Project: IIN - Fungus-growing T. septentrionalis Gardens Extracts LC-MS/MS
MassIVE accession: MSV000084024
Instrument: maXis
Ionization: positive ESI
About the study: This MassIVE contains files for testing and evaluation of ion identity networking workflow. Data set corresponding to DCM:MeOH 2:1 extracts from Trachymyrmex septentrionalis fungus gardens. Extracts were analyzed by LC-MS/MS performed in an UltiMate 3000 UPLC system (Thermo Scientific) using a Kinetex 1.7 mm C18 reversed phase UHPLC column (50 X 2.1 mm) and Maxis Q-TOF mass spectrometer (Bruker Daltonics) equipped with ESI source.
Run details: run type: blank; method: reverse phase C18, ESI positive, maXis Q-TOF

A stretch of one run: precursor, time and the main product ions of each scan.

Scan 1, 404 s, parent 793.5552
* 184.072   100
* 146.984   26
* 782.580   25
* 756.462   15
* 622.485   14
* 319.200   13
* 711.438   13
* 411.770   12
* 745.454   12
* 621.496   12

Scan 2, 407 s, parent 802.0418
* 745.470   100
* 146.984   60
* 621.491   52
* 622.487   27
* 502.329   26
* 746.461   19
* 623.488   13
* 688.682   10
* 336.171   9
* 662.418   9

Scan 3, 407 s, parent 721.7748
* 502.325   100
* 577.520   99
* 337.200   83
* 503.333   80
* 319.195   69
* 578.518   56
* 308.286   27
* 265.248   25
* 184.091   24
* 271.151   22

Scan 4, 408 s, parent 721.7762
* 577.516   100
* 319.193   50
* 337.209   50
* 502.330   47
* 578.517   41
* 504.334   22
* 503.326   21
* 308.289   15
* 320.196   14
* 549.480   13

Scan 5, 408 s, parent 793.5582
* 184.073   100
* 185.075   24
* 747.507   19
* 621.490   17
* 782.590   17
* 502.340   13
* 745.500   13
* 711.435   12
* 712.420   12
* 736.606   11

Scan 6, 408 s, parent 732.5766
* 474.373   100
* 184.073   58
* 498.373   43
* 236.148   42
* 645.513   18
* 456.353   16
* 472.354   15
* 470.345   12
* 335.165   10
* 98.983   9

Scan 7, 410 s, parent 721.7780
* 577.516   100
* 319.196   83
* 502.328   81
* 337.207   47
* 578.525   30
* 503.333   27
* 576.514   23
* 410.763   16
* 248.196   15
* 164.011   13

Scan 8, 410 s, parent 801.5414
* 745.479   100
* 621.486   61
* 146.979   48
* 746.488   20
* 502.337   17
* 184.074   16
* 599.502   14
* 622.500   14
* 745.424   14
* 711.426   13

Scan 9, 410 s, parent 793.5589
* 184.076   100
* 621.471   18
* 783.556   14
* 502.327   13
* 745.473   12
* 782.583   11
* 546.915   9
* 207.997   9
* 337.276   8
* 747.477   8

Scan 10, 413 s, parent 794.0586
* 184.073   100
* 783.571   18
* 621.488   14
* 711.443   12
* 782.578   12
* 185.086   8
* 623.520   7
* 784.572   7
* 146.981   7
* 745.470   6

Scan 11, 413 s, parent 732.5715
* 474.381   100
* 498.385   45
* 184.074   45
* 236.149   38
* 480.366   24
* 732.564   22
* 470.344   21
* 472.362   20
* 456.375   16
* 645.495   14

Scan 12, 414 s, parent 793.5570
* 184.074   100
* 783.569   14
* 622.481   11
* 621.486   11
* 782.555   10
* 745.480   9
* 146.986   9
* 185.088   8
* 192.008   7
* 502.324   5

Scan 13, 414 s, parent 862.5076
* 804.549   100
* 283.022   75
* 745.477   39
* 747.503   37
* 805.572   33
* 859.516   21
* 576.257   20
* 621.483   17
* 579.281   16
* 602.521   15

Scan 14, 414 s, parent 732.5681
* 474.380   100
* 236.147   51
* 498.382   51
* 184.075   47
* 472.362   22
* 645.494   19
* 470.347   16
* 647.503   16
* 456.367   15
* 452.360   14

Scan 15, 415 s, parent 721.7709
* 577.514   100
* 337.207   39
* 578.520   38
* 502.326   30
* 319.189   21
* 460.351   20
* 576.515   15
* 575.502   11
* 503.327   11
* 498.315   10

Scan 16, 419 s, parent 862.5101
* 806.557   100
* 804.546   98
* 146.982   85
* 622.480   64
* 283.016   52
* 805.550   51
* 502.322   44
* 746.475   41
* 745.473   41
* 621.477   34

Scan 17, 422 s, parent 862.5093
* 283.018   100
* 804.550   55
* 805.548   35
* 621.490   30
* 745.480   28
* 599.503   28
* 601.533   25
* 806.569   25
* 502.331   24
* 577.515   21

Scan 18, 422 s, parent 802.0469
* 745.477   100
* 621.483   98
* 146.982   60
* 502.325   42
* 746.473   25
* 622.485   24
* 184.074   23
* 802.042   20
* 600.498   19
* 599.504   19

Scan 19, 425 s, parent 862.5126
* 804.546   100
* 283.019   97
* 805.554   62
* 806.549   50
* 262.048   49
* 745.483   35
* 146.981   33
* 746.472   32
* 621.480   30
* 502.326   30

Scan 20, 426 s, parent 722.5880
* 722.586   100
* 578.517   53
* 502.331   35
* 337.201   32
* 498.378   26
* 460.366   23
* 319.211   21
* 503.330   21
* 579.521   17
* 577.511   15

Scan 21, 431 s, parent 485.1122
* 485.119   100
* 301.060   24
* 208.036   18
* 226.060   15
* 244.166   14
* 140.072   14
* 209.033   13
* 224.086   12
* 302.081   12
* 300.075   10

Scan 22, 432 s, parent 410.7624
* 337.206   100
* 319.197   45
* 338.208   21
* 163.019   18
* 339.216   15
* 321.204   11
* 355.216   10
* 109.102   10
* 184.077   10
* 323.188   9

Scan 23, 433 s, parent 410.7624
* 319.196   100
* 337.206   89
* 320.207   19
* 355.220   16
* 337.169   14
* 97.101   13
* 271.143   13
* 369.953   13
* 338.167   12
* 107.073   12

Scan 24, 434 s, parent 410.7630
* 337.206   100
* 319.192   52
* 125.001   19
* 163.014   18
* 338.211   17
* 258.037   11
* 340.234   11
* 320.198   10
* 243.139   9
* 252.136   9

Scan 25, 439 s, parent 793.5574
* 184.074   100
* 782.562   21
* 146.978   11
* 783.579   10
* 621.480   10
* 745.477   7
* 185.080   6
* 784.587   5
* 622.500   5
* 746.484   5

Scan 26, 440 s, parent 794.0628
* 184.074   100
* 783.576   15
* 745.482   14
* 747.502   11
* 782.574   9
* 621.477   9
* 146.981   7
* 746.487   6
* 784.611   5
* 599.495   5

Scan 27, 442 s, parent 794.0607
* 184.074   100
* 185.076   15
* 745.482   15
* 782.564   12
* 621.488   10
* 711.426   10
* 146.983   9
* 784.563   9
* 746.482   7
* 783.560   7

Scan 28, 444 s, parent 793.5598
* 184.075   100
* 621.491   24
* 782.576   18
* 745.476   17
* 783.565   10
* 746.469   9
* 622.496   9
* 599.502   7
* 784.589   6
* 185.079   6

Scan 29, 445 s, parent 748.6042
* 748.605   100
* 604.531   35
* 603.532   30
* 486.382   24
* 575.496   24
* 135.123   21
* 308.306   18
* 184.073   16
* 480.365   16
* 488.383   13

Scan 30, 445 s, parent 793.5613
* 184.075   100
* 782.577   22
* 146.982   15
* 783.576   10
* 621.490   8
* 185.078   8
* 784.579   7
* 745.485   7
* 622.488   6
* 502.338   5

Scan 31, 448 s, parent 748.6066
* 748.597   100
* 486.374   40
* 498.381   39
* 604.536   26
* 561.480   25
* 746.580   20
* 236.147   19
* 562.495   17
* 488.395   14
* 111.091   13

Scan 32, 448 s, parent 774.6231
* 774.616   100
* 184.073   36
* 146.980   21
* 494.391   13
* 197.072   11
* 772.592   11
* 141.089   10
* 185.074   10
* 137.131   9
* 341.272   8

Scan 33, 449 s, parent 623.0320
* 623.032   100
* 540.007   79
* 477.991   31
* 558.016   28
* 475.991   19
* 393.971   18
* 455.987   16
* 541.010   11
* 331.955   10
* 413.980   8

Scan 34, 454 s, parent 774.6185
* 774.622   100
* 184.075   57
* 146.982   22
* 575.497   16
* 772.607   12
* 573.481   12
* 121.105   12
* 350.278   11
* 601.537   11
* 758.610   10

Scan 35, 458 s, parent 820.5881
* 246.090   100
* 184.075   31
* 246.052   13
* 224.090   9
* 802.535   9
* 562.492   9
* 561.481   9
* 183.191   8
* 207.214   8
* 388.113   7

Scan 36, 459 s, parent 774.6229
* 774.623   100
* 184.075   32
* 575.512   10
* 146.984   9
* 595.481   9
* 577.518   7
* 229.157   7
* 704.371   7
* 771.504   7
* 195.001   6

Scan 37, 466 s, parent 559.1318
* 559.133   100
* 227.041   10
* 356.081   9
* 286.012   7
* 208.036   7
* 225.054   7
* 287.010   6
* 356.049   6
* 163.149   6
* 283.040   6

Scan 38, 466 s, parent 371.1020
* 285.010   100
* 266.998   43
* 299.058   33
* 268.977   30
* 281.052   27
* 169.039   15
* 286.010   13
* 268.000   12
* 300.062   12
* 269.002   10

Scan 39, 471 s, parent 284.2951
* 284.299   100
* 150.074   21
* 136.115   17
* 198.115   14
* 282.233   13
* 200.208   13
* 196.069   12
* 224.092   12
* 227.147   9

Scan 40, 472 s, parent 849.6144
* 275.116   100
* 276.118   32
* 575.498   9
* 246.092   6
* 193.040   6
* 177.142   5
* 587.499   3
* 265.257   3
* 759.530   3

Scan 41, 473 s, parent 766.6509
* 764.630   100
* 763.624   60
* 766.652   48
* 502.412   47
* 500.393   45
* 184.075   44
* 762.617   40
* 501.389   33
* 578.514   31
* 498.375   30

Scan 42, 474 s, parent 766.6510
* 764.632   100
* 502.413   54
* 500.397   54
* 763.625   48
* 766.646   42
* 762.627   40
* 498.375   38
* 184.076   30
* 578.520   30
* 236.150   25

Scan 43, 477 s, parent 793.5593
* 184.074   100
* 782.568   21
* 621.476   13
* 745.476   11
* 185.075   9
* 746.466   8
* 783.564   6
* 747.486   6
* 736.605   6
* 599.498   6

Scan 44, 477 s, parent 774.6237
* 774.622   100
* 184.074   94
* 124.999   8
* 689.532   6
* 185.077   5
* 595.498   5
* 687.405   4
* 573.474   4
* 203.106   4
* 116.070   4

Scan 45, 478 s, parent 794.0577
* 184.074   100
* 782.570   24
* 621.480   15
* 783.575   13
* 745.487   11
* 736.609   9
* 185.074   9
* 746.478   9
* 146.982   7
* 622.487   5

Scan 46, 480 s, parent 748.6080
* 748.609   100
* 184.074   58
* 746.598   43
* 604.539   38
* 484.369   30
* 236.159   21
* 498.362   16
* 603.543   15
* 486.385   14
* 266.258   13

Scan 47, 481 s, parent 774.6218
* 774.625   100
* 184.074   94
* 772.588   7
* 274.120   5
* 125.003   5
* 339.281   4
* 399.193   4
* 576.459   4
* 340.286   4
* 526.319   4

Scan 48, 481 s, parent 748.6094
* 748.607   100
* 746.596   54
* 184.073   42
* 484.368   36
* 236.148   27
* 485.363   24
* 604.526   21
* 603.541   19
* 498.383   16
* 499.379   14

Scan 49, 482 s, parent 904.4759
* 305.979   100
* 904.479   39
* 307.998   30
* 575.513   27
* 306.983   24
* 163.995   20
* 635.481   18
* 152.077   17
* 601.526   17
* 305.938   16

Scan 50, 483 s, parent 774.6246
* 184.073   100
* 774.623   83
* 185.081   9
* 772.604   7
* 144.104   7
* 146.983   7
* 772.570   6
* 125.000   5
* 269.189   5
* 135.117   5

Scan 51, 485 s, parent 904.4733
* 305.981   100
* 104.107   21
* 599.508   21
* 904.474   20
* 306.981   19
* 603.531   19
* 114.027   9
* 635.464   9
* 263.243   9
* 145.998   9

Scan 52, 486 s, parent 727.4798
* 727.485   100
* 184.070   30
* 502.326   20
* 498.378   18
* 643.493   18
* 725.603   18
* 472.374   15
* 470.355   15
* 264.242   15
* 351.264   15

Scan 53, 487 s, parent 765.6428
* 762.616   100
* 763.627   50
* 761.614   46
* 577.515   42
* 498.383   36
* 499.380   35
* 500.391   34
* 236.147   27
* 502.409   27
* 578.522   23

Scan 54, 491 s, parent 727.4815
* 727.492   100
* 184.076   16
* 724.615   14
* 725.623   13
* 575.506   11
* 105.067   11
* 723.586   10
* 255.213   9
* 576.500   8
* 472.382   8

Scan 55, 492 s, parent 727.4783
* 727.479   100
* 470.347   25
* 575.499   22
* 184.081   21
* 725.605   19
* 643.488   17
* 135.113   10
* 472.358   9
* 641.384   9
* 723.600   9

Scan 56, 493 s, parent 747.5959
* 184.073   100
* 603.526   26
* 747.596   18
* 484.368   14
* 604.534   14
* 602.522   9
* 605.544   9
* 265.251   8
* 498.378   7
* 705.509   6

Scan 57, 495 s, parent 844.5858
* 246.091   100
* 247.092   17
* 844.591   12
* 283.024   10
* 275.110   9
* 148.116   9
* 161.131   6
* 248.094   6
* 345.150   5
* 367.311   5

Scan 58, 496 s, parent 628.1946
* 355.070   100
* 299.062   53
* 223.065   51
* 356.069   43
* 225.044   42
* 285.009   41
* 359.028   23
* 266.998   22
* 341.018   20
* 357.070   20

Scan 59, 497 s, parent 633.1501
* 633.151   100
* 223.066   13
* 299.064   11
* 356.065   11
* 302.063   10
* 364.357   10
* 283.050   9
* 286.020   7
* 225.045   7
* 300.059   7

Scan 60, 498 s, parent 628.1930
* 355.072   100
* 281.054   67
* 299.061   62
* 356.075   49
* 285.010   42
* 223.068   34
* 359.023   29
* 373.072   21
* 297.085   20
* 360.032   19
